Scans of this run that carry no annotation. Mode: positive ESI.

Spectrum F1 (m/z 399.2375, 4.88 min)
[
399.2430=100
397.2913=20
383.2421=15
379.2885=16
365.2406=15
363.2484=19
340.7376=18
338.1407=14
314.1287=14
275.1588=15
257.0648=14
239.1647=14
227.1254=41
211.1308=39
211.1025=17
210.1504=15
209.1495=22
209.1147=19
205.1296=15
197.0910=18
193.1216=19
174.0890=15
171.1037=20
165.1283=15
165.0573=17
161.1826=15
160.0689=19
147.1188=14
144.1108=20
137.0935=14
126.0987=14
125.0957=22
113.0590=20
111.0812=19
107.0871=22
91.0551=14
]

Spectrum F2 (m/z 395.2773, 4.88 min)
[
393.2682=39
393.2184=41
383.8534=33
380.2473=35
379.2339=34
377.2688=100
376.2060=48
316.1516=29
309.6633=28
295.1851=44
249.1433=33
214.1115=30
212.1669=35
208.1493=29
207.1351=33
205.1646=34
205.1279=41
196.0513=30
193.1490=36
189.1731=28
184.1564=31
183.1339=28
173.1322=28
165.0949=30
161.0973=30
159.1095=30
153.1012=28
151.1100=29
139.1097=52
125.0957=39
123.0766=39
121.0906=31
114.0531=34
107.0925=31
101.0583=28
97.0644=36
]

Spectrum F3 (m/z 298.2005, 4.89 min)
[
283.0669=41
279.2253=56
279.1959=53
279.1371=43
269.1080=45
259.1665=40
257.2474=55
256.1923=57
253.1696=73
245.1479=44
245.0825=44
240.1342=44
226.1389=49
221.1117=41
219.1708=39
217.1329=43
205.1656=47
197.1496=38
187.1550=51
185.0910=40
183.0984=63
182.1192=52
176.1595=47
155.0705=45
151.1200=48
139.1121=44
135.0434=38
131.0944=56
129.0527=39
125.0639=60
121.1103=57
109.1016=67
108.0575=38
107.0491=100
99.0419=62
93.0731=41
]

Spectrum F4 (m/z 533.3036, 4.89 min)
[
533.3085=100
531.3956=17
531.2896=51
526.3019=17
522.7914=16
518.3210=16
515.2786=26
498.2807=20
487.2649=22
477.2682=21
475.2644=22
474.2750=18
435.2792=25
433.2483=19
420.2411=23
393.2421=27
343.1787=28
333.2067=23
270.1069=16
267.1535=16
263.0811=18
251.1650=16
250.1158=20
237.1980=19
235.1318=23
213.1293=17
201.1112=18
193.1670=16
191.1023=21
184.0720=28
175.1162=16
171.1115=16
163.0761=17
155.1042=22
149.0959=21
127.1131=21
]

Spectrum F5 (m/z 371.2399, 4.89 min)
[
371.2409=100
361.6663=16
319.1421=18
299.1305=20
285.1008=19
279.1503=19
274.1572=18
271.1732=17
269.1457=21
267.1288=24
262.1451=18
249.1264=16
241.1396=17
237.1442=20
236.1093=17
234.1552=19
234.0335=22
229.1414=16
213.1035=16
207.1094=20
206.0836=17
204.0792=17
201.1419=18
199.1281=20
195.1072=18
193.1615=31
189.0920=17
183.1010=17
181.0508=16
177.1107=16
163.1497=18
138.0612=20
125.0561=17
121.0644=19
107.0822=16
99.0448=16
]

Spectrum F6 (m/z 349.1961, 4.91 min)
[
349.1982=100
347.2186=33
347.1863=76
347.1231=32
334.3104=31
333.2039=33
331.1966=58
329.1602=44
327.2010=38
314.2454=32
291.2292=49
291.1614=61
284.2084=32
273.1441=32
249.1510=37
247.1273=32
230.1568=35
211.1138=35
207.1150=38
206.1091=36
191.0951=36
190.0983=33
174.1335=32
158.1229=35
157.1395=36
157.1182=33
157.0896=30
157.0622=39
153.1275=36
141.0981=36
139.1096=33
138.0728=34
137.1120=35
133.1040=31
133.0831=33
125.0921=35
]

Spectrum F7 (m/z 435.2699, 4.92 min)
[
435.2703=100
433.2548=24
418.2657=3
417.2622=5
415.2586=4
415.2216=3
403.2624=3
401.2380=3
399.2346=9
377.2304=3
361.2042=6
335.1803=3
319.1899=8
317.1350=2
291.1683=3
280.2142=2
277.1344=3
250.1944=3
249.1535=3
245.1768=3
245.1367=7
233.1146=3
229.1453=4
228.1301=3
227.1274=3
214.1580=2
209.1659=2
207.1348=3
207.1022=4
195.1060=4
183.1098=3
171.1375=2
135.0775=5
125.0929=5
107.0940=2
95.0496=3
]

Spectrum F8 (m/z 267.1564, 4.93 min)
[
267.1546=100
258.1306=9
256.1508=10
255.1336=11
251.2009=12
249.1424=16
249.1107=8
242.1440=9
239.1463=8
225.1572=8
224.1879=8
224.1628=7
210.0495=8
209.1342=9
207.1588=16
207.1318=8
206.1537=13
192.1047=8
191.1071=9
186.1190=9
183.1517=7
179.1073=10
177.0869=8
165.0828=10
155.1023=10
143.1007=9
136.1523=11
135.1289=8
133.0662=7
123.1161=8
123.0812=11
123.0433=7
109.0639=8
95.0787=8
93.0676=8
85.1003=10
]

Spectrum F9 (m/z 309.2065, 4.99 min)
[
309.2031=100
293.2155=38
291.1945=59
276.0307=23
275.1980=24
273.1868=40
261.0941=29
254.1444=22
249.1772=29
227.1091=25
217.1041=22
208.1383=24
206.1568=23
197.0915=22
195.0065=28
194.0721=27
193.0929=26
183.1223=22
183.1034=22
159.1208=27
159.0898=29
158.0959=21
155.1117=20
149.0956=33
147.0785=20
138.1339=26
137.1013=42
135.1200=23
133.0573=25
121.1029=28
119.0909=25
111.0835=21
105.0737=24
99.0806=22
99.0436=54
97.0959=24
]

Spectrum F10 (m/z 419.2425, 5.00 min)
[
419.2395=100
417.2646=19
417.2149=15
401.2351=7
400.2422=8
399.2357=20
375.2636=8
361.2344=9
353.1729=6
289.1506=6
271.0886=6
246.1378=11
245.1385=14
237.1404=6
235.1268=6
234.1257=6
233.1534=9
233.1086=6
229.1376=16
228.1282=6
227.1285=19
223.0854=6
209.1216=7
209.0628=6
171.0979=12
163.1145=6
155.0733=6
149.1302=6
139.0795=6
135.0813=5
127.0092=5
121.1030=9
111.1170=6
103.0760=7
97.0979=7
89.0611=5
]

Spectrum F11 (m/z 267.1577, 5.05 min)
[
267.1554=100
256.1548=13
251.1616=15
249.1994=12
249.1760=14
249.1438=42
248.1558=25
234.1499=16
231.1690=14
231.1339=16
209.1211=22
203.1438=12
193.1013=12
191.1201=15
183.0659=16
177.1589=13
162.1310=12
156.0628=14
153.0254=15
151.1131=14
141.0939=13
137.0939=13
133.0964=14
127.0676=14
125.0609=12
123.0415=12
119.0845=13
115.0834=17
112.1169=12
105.0677=14
99.0798=13
99.0412=12
97.0706=16
96.0488=15
95.0839=13
83.0498=13
]

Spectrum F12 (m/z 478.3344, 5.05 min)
[
478.3404=100
476.2827=19
475.3028=20
475.2654=29
461.3231=34
459.2998=25
458.2893=18
443.3135=21
441.2500=22
425.2517=17
419.2546=19
403.2084=18
373.7328=17
365.1960=17
316.2837=56
280.2625=36
277.1720=21
265.1757=18
233.1470=19
227.1345=17
204.0884=25
192.1494=20
187.0360=31
185.1403=19
175.1167=16
165.1395=17
161.1074=21
153.0974=19
149.1304=23
144.0704=18
139.1111=21
135.1155=17
133.0651=22
107.0825=21
95.0849=20
93.0723=16
]

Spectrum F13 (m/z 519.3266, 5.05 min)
[
519.3274=100
517.3008=41
516.3763=13
504.3492=16
503.3142=17
503.3090=16
501.2978=25
499.3102=18
499.2740=13
427.1931=14
401.2400=17
360.3105=33
358.1900=13
335.1974=16
333.1662=19
320.1550=12
313.1692=12
307.1471=17
289.2253=13
279.1612=13
267.1557=16
259.1769=13
251.0860=12
241.2021=18
241.1488=14
237.1131=12
227.1315=17
225.1362=12
216.1387=14
199.1260=15
163.1122=19
155.1378=12
151.0838=15
125.0987=19
116.0773=13
84.8862=12
]

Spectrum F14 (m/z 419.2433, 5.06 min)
[
419.2413=100
417.2351=18
401.2619=12
401.2237=11
400.2384=16
375.2037=9
361.2347=19
359.2157=11
332.1620=9
323.1405=9
318.2523=9
317.6603=9
317.1766=9
257.0497=9
255.1186=10
239.1256=9
229.1453=9
227.1240=9
225.1482=9
215.1782=9
211.0934=12
185.1295=9
184.0680=9
173.1282=9
171.1199=10
166.1246=9
163.0792=9
155.0908=9
147.1135=10
143.0988=9
137.0567=11
113.0874=9
99.0412=10
95.0500=14
91.0536=9
85.0676=11
]

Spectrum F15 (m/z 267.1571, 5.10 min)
[
267.1563=100
265.1414=9
260.1501=10
257.1357=11
251.2003=12
249.1878=16
249.1487=20
245.1112=11
240.0918=12
233.1196=10
231.1779=9
231.1417=16
223.1687=14
221.1537=13
221.1123=9
209.1146=14
205.0722=10
191.1090=15
180.1456=11
179.0985=10
178.0756=10
175.1482=9
171.1170=10
155.1501=10
141.0608=11
139.0781=9
135.1224=10
129.1038=10
129.0767=9
123.1230=10
121.1041=19
117.0840=10
111.0815=12
107.0824=10
99.0411=15
97.1038=13
]

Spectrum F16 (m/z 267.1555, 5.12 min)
[
267.1543=100
265.1738=16
265.1414=17
260.2084=19
258.1440=20
257.1452=15
255.1184=20
249.1839=20
249.1427=16
249.1177=36
247.1145=18
209.1171=33
206.1497=15
205.1974=15
205.1633=26
193.0764=16
187.0821=16
181.1289=19
179.0638=20
168.0802=18
136.0437=17
135.0808=28
134.9491=19
129.0880=15
125.0964=25
123.0436=16
121.1008=34
119.0389=16
113.1000=17
111.1275=16
109.0998=18
104.1080=15
99.0846=18
99.0451=17
95.0848=19
81.0652=18
]

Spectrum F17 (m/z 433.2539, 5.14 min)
[
433.2529=100
431.2805=37
431.2448=23
417.2926=19
417.2613=11
417.2332=15
416.2917=13
416.2242=15
415.2300=15
414.2995=12
413.2545=11
399.2517=18
377.2333=14
377.1878=13
347.1944=13
347.1685=12
331.1660=14
323.1401=11
284.1455=13
283.0976=14
276.1727=12
267.1391=12
260.1345=13
247.1396=14
243.1385=12
227.1291=21
225.1360=12
221.1653=12
201.1310=11
191.1061=16
184.0866=15
175.0731=13
167.1073=18
153.0877=17
139.1110=16
123.0149=12
]

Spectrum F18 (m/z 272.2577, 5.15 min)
[
272.2558=100
256.1513=13
253.1737=16
244.1533=8
239.0576=10
237.2047=14
237.1848=13
236.2197=8
235.2277=10
235.1637=7
231.0962=7
230.1572=9
223.1091=10
217.1217=9
191.1364=11
188.0786=10
177.1296=9
171.1059=10
170.1665=7
167.1124=8
163.1272=8
157.0975=7
155.1038=7
153.1334=9
151.1130=9
147.1195=10
133.1055=11
127.1078=18
125.0986=8
123.1207=10
123.0766=9
111.0877=8
109.0956=10
105.0696=10
104.0663=11
81.0705=19
]

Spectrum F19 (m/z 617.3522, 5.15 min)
[
615.3359=61
601.3679=34
599.3460=34
584.3052=27
581.3116=39
581.3047=75
578.3997=29
563.3209=36
559.3181=32
545.3022=31
503.2928=34
502.2163=29
439.2408=27
415.2308=40
407.2412=41
387.2476=28
353.1654=27
347.1851=38
335.2201=37
335.1797=52
321.2018=100
317.1753=42
317.1301=27
303.1999=27
292.1909=28
290.1318=32
275.1908=41
271.1770=29
245.1361=46
244.1719=27
227.1302=74
217.1392=39
213.1153=32
164.1062=32
163.1083=42
137.0991=29
]

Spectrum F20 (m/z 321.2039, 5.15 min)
[
321.2027=100
319.2253=19
319.1868=33
303.2092=17
291.1423=15
287.1678=12
284.6853=13
263.1244=12
251.1301=12
237.1373=11
233.1589=16
223.1032=12
217.0484=15
215.1721=12
211.1463=13
209.0973=12
204.1109=14
202.0993=12
192.1547=12
189.1231=11
183.1464=13
171.1349=13
169.0835=13
167.0867=14
161.1375=14
151.1072=12
143.0891=12
139.1100=12
135.0784=23
135.0414=16
127.1078=13
123.1141=22
114.0916=28
105.0738=14
93.0697=14
89.0593=15
]

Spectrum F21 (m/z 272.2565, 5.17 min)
[
272.2572=100
260.1182=29
255.2048=23
255.1966=23
255.1844=28
255.1602=22
253.1385=31
251.1359=23
247.1100=31
237.1555=24
236.0210=22
235.2184=21
233.1096=23
231.1443=23
231.1050=23
225.1477=21
223.1416=27
218.1950=21
217.2021=23
207.2069=34
206.1038=20
195.1674=21
195.1424=24
170.9999=20
149.0888=21
147.1218=22
137.0936=23
133.1007=28
127.0741=26
123.0831=23
122.1014=20
111.0394=22
109.0975=19
107.0864=23
99.0783=21
97.0625=19
]

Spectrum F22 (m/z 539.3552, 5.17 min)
[
539.3481=62
537.3209=100
537.3132=91
536.4047=31
532.2759=46
523.3571=43
522.1467=33
521.3503=67
520.3313=31
518.3151=36
505.3421=44
501.3126=37
485.3161=39
403.1450=32
382.1886=46
355.2550=38
333.1785=35
325.2482=33
319.1911=32
307.1673=35
291.1924=45
254.0998=37
235.0889=37
227.1705=36
227.1339=71
221.1501=37
203.1263=32
173.0912=39
167.1041=43
165.1251=37
163.1110=44
143.1070=71
117.0709=35
113.0660=35
105.0701=34
99.0451=55
]

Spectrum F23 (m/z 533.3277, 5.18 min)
[
531.3663=54
531.3467=51
531.3057=100
531.2998=61
515.3146=51
513.2800=29
497.3177=30
459.2695=26
417.2322=50
406.2573=29
387.2323=39
375.2259=36
374.2324=32
373.2223=69
369.2267=27
363.2117=26
361.6788=26
355.2110=27
346.2270=42
345.2281=32
336.2179=30
335.1884=29
289.1374=27
277.1762=38
273.1484=34
245.1361=32
245.0833=25
229.1482=36
227.1234=33
221.0848=25
217.1559=26
193.1207=28
184.0724=42
171.0990=30
171.0548=26
95.0868=35
]

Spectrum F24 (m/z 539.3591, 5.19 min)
[
537.3440=74
537.3133=100
537.2444=45
536.3792=49
536.3276=62
522.3412=50
521.3447=75
517.2095=36
506.3468=41
505.3463=49
487.3393=49
420.2402=38
397.2160=36
389.2055=36
379.2014=44
376.2582=43
305.2144=37
293.1764=37
277.2132=47
271.1249=58
259.1673=60
245.1424=48
227.1672=41
209.1574=55
193.1234=44
191.1063=60
184.0726=45
181.1236=61
163.1158=39
157.0938=48
153.0912=71
150.1079=40
143.1051=66
125.0966=60
123.0393=47
103.0579=44
]

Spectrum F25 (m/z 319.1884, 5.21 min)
[
319.1875=100
317.1722=28
317.1363=12
315.1037=10
301.1381=10
297.1569=11
285.2328=10
285.1341=11
281.0978=10
276.1533=12
267.1492=10
259.1258=13
257.1932=10
256.1772=10
253.1157=11
241.1054=12
231.1841=14
229.0760=12
203.0922=14
202.0967=11
199.1008=10
187.1448=10
181.0648=11
174.0896=11
173.0629=12
155.0512=11
152.1095=10
147.0811=11
145.0987=10
143.0798=10
141.0939=12
138.0967=10
135.0869=10
126.0411=15
125.1021=17
93.0698=10
]

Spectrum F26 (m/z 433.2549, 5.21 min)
[
433.2563=100
431.2730=29
431.2404=10
417.2601=9
415.2337=12
413.2942=7
406.2614=7
399.2236=7
386.2539=7
375.2217=8
325.1127=8
323.1727=7
319.1858=13
319.1503=11
297.1345=19
291.1533=10
267.1525=11
261.2037=7
260.2038=10
259.1439=7
251.1597=7
250.1518=7
233.1095=7
225.1094=7
219.1038=7
206.0843=7
195.1761=7
186.1507=7
184.0748=7
165.1293=7
165.0945=8
157.0999=7
153.0943=7
134.0649=12
133.0636=46
129.0575=7
]

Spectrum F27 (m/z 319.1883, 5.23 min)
[
319.1863=100
317.1725=17
310.1924=20
309.1357=19
301.1539=17
299.2127=17
275.1459=20
271.2064=27
269.1411=17
255.2230=17
240.1377=17
221.1180=41
217.1568=21
213.1704=19
211.1029=25
210.0903=19
204.0938=22
203.1633=19
201.1197=20
195.1231=26
193.1038=21
183.1795=20
180.1001=18
180.0574=19
174.0901=20
173.1175=19
149.1253=18
147.1170=27
147.0568=21
143.1081=27
135.1176=20
123.0832=28
109.1029=18
107.0865=30
99.0797=22
91.0563=21
]

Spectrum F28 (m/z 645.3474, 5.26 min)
[
643.3839=87
643.3632=54
627.3369=62
609.3293=75
591.3151=68
531.2310=45
513.5693=41
509.2578=43
487.2556=49
439.2528=45
439.2248=41
437.2067=52
435.2306=44
421.2203=49
415.2371=100
401.2296=56
385.2208=45
383.2086=46
343.1888=40
335.1465=43
333.1971=55
309.1533=55
267.1065=41
245.1440=55
227.1265=77
213.1100=42
209.1164=44
191.1080=56
189.1120=54
184.0731=54
157.0975=40
143.1065=53
113.1020=47
105.0737=43
95.0518=45
83.0841=40
]

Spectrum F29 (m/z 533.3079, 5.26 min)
[
533.3090=100
531.3658=66
531.2902=44
530.3562=20
518.3109=19
517.3179=38
515.3113=19
513.3179=23
459.2774=28
417.2179=19
403.2050=22
397.2551=16
385.6752=16
370.7596=16
347.1869=15
321.1667=20
317.1722=19
291.0501=16
287.1796=21
277.1779=22
275.1254=38
264.1159=17
254.0968=16
207.1355=23
205.1546=16
201.0915=19
194.1218=22
184.0739=27
175.1191=16
164.0858=17
161.1248=21
151.0787=16
149.1301=33
133.0664=21
91.0591=16
83.0487=18
]

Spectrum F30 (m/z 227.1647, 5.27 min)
[
218.1040=99
211.1412=95
210.2084=51
209.1479=95
209.1127=64
204.1206=80
191.1435=73
185.0832=70
184.0137=62
180.1347=61
173.1254=65
173.0835=74
171.1170=58
169.0842=46
168.0723=77
167.1434=61
167.1072=89
154.1363=82
143.1033=53
139.1123=87
135.0783=66
135.0437=85
133.0985=80
127.1108=100
125.0963=50
123.0737=76
119.8383=47
119.1060=62
113.0914=68
109.0985=77
105.0696=77
99.0826=89
95.0866=53
95.0498=65
83.0823=59
81.0669=59
]

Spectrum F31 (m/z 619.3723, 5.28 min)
[
619.3797=100
617.3615=69
603.3717=20
601.3540=32
600.3488=24
584.3536=20
583.3462=30
561.3273=22
559.9926=24
471.2665=21
460.2680=20
432.2730=18
431.2551=19
415.2285=45
395.2549=24
369.2307=30
362.1930=20
351.1882=30
333.2072=25
318.1599=20
312.1585=19
293.1366=19
289.1671=18
245.1444=22
228.1340=21
227.1244=54
213.1095=27
211.0906=27
201.0916=18
171.1177=27
171.0651=22
144.0826=18
141.0843=20
139.1101=25
125.0951=36
123.0392=21
]

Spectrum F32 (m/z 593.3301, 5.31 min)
[
591.3341=100
590.3592=48
590.3432=43
575.3414=49
533.3275=48
501.8423=34
491.2548=35
437.2652=47
421.2077=44
420.2922=35
409.2258=39
407.2152=74
385.2305=37
379.1938=35
363.2152=39
351.2116=40
348.1880=36
323.1805=38
291.1552=42
283.1537=34
280.1748=38
277.1848=46
275.1241=42
261.1617=35
227.1186=78
218.1277=43
217.1628=45
209.0735=49
207.1022=35
189.1169=55
172.1022=36
161.0947=44
125.0940=41
123.0414=38
99.0510=41
97.0618=41
]

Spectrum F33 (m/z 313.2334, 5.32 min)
[
313.2319=100
304.2547=19
301.0934=20
294.2422=16
293.2047=33
279.2339=28
277.2163=58
276.1992=19
275.2682=17
275.1726=18
268.2288=18
258.0672=17
254.1046=17
250.1384=19
223.1385=21
219.1712=17
211.0307=17
208.1096=18
202.1388=19
189.0423=19
187.1473=19
185.1164=25
165.0908=20
161.1282=25
157.0851=16
155.1082=26
151.1130=18
149.1343=24
130.9991=16
128.1049=16
127.1101=16
123.0800=22
111.0814=23
109.0997=17
107.0870=18
99.0811=16
]

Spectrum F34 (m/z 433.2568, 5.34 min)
[
433.2574=100
431.2448=44
417.2505=13
379.2447=12
377.2264=12
375.2597=19
349.2130=21
340.1991=12
333.6743=14
316.6721=17
305.1796=13
293.2216=12
290.1792=14
289.1394=13
282.1550=14
276.1760=17
254.1190=14
245.1515=14
233.1119=17
231.0962=13
221.1521=13
207.0927=12
205.1137=15
192.1189=12
187.0711=15
184.1433=12
173.1306=18
163.0688=14
149.1375=12
140.1060=15
135.1154=15
133.0632=33
127.1170=12
125.1000=16
124.0778=12
93.0697=21
]

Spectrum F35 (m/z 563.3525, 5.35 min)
[
563.3547=100
561.3403=59
547.3640=10
547.3322=11
545.3494=12
544.3318=13
543.3183=8
529.3235=8
496.6896=8
445.2564=9
419.2448=10
401.2208=11
387.2321=9
382.2936=11
377.2277=17
375.2205=8
363.2521=8
363.2224=9
361.1973=10
355.2159=13
351.2219=11
345.1614=8
307.1727=8
297.1772=9
267.1535=8
249.1410=8
245.1415=10
235.1060=9
227.1340=10
172.1028=8
171.1000=8
145.1082=7
143.1062=15
139.1133=8
136.1156=8
125.0958=9
]

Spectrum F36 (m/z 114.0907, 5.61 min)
[
114.0910=100
103.2153=3
]

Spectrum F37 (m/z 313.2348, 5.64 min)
[
313.2345=100
311.6821=14
311.1804=16
296.2303=33
295.2221=32
294.2753=24
293.2080=25
282.1649=16
279.2303=25
278.2214=19
275.2043=15
251.1563=17
235.1803=20
223.0911=15
215.0657=16
195.1405=40
195.1064=21
191.1390=17
189.1159=14
175.1401=21
171.1091=16
167.1097=14
165.1188=24
155.1027=14
152.0601=17
151.1113=33
149.1325=30
149.0208=15
145.0649=20
139.1126=15
137.0933=25
125.0938=24
125.0629=14
109.1030=17
97.0665=16
81.0705=15
]

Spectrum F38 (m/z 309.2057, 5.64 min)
[
309.2033=100
298.1338=25
292.1855=25
291.2400=27
291.1959=65
289.2435=31
279.1374=24
275.1973=31
274.1954=29
270.3132=25
227.1605=28
223.0258=26
216.1383=26
209.1489=24
205.1288=25
193.1219=59
192.1435=24
179.0322=29
175.1043=24
163.1093=24
163.0712=24
161.0945=38
151.1112=33
151.0693=25
147.1159=23
146.0795=25
141.0889=41
139.0747=46
137.1332=23
137.0958=26
134.0658=28
127.0719=44
125.0873=28
99.0827=46
97.1017=24
91.0534=47
]

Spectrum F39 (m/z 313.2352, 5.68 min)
[
313.2348=100
311.1886=19
311.1500=17
305.7230=19
299.0543=16
295.2239=24
293.1990=41
291.2127=16
241.1994=16
219.1327=17
212.1671=17
209.0540=18
195.1378=34
185.1237=16
183.1139=18
178.1310=21
173.1189=47
170.1197=17
155.1052=32
153.1271=16
149.1217=15
149.0256=27
142.1298=16
141.1228=16
141.0865=17
135.1164=16
129.1013=17
129.0697=16
125.1340=18
125.0955=23
123.1184=19
123.0765=17
105.0675=18
95.0840=18
95.0452=18
91.0510=16
]

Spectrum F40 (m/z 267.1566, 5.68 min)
[
267.1540=100
258.1244=21
256.1543=15
251.2003=13
250.1853=12
250.1444=12
249.1856=20
237.1707=12
231.0989=11
224.1137=11
220.1345=11
209.1201=13
208.1351=11
207.1714=12
207.1153=14
191.1389=10
183.1059=17
181.0884=12
176.1175=15
173.1409=12
167.1071=10
155.1424=11
155.0459=17
153.0939=11
143.9702=16
125.0984=12
123.1162=16
118.0754=12
111.1148=12
109.1017=11
109.0685=11
100.0844=13
99.0469=13
93.0677=16
87.0407=13
79.0514=16
]

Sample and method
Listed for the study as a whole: Homo sapiens, environmental samples
Mass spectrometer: maXis
Preparation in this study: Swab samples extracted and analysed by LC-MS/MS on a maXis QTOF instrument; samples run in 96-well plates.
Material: house wall surface
Project: Amazon skin and environmental samples
Keywords: Amazon, skin, environment
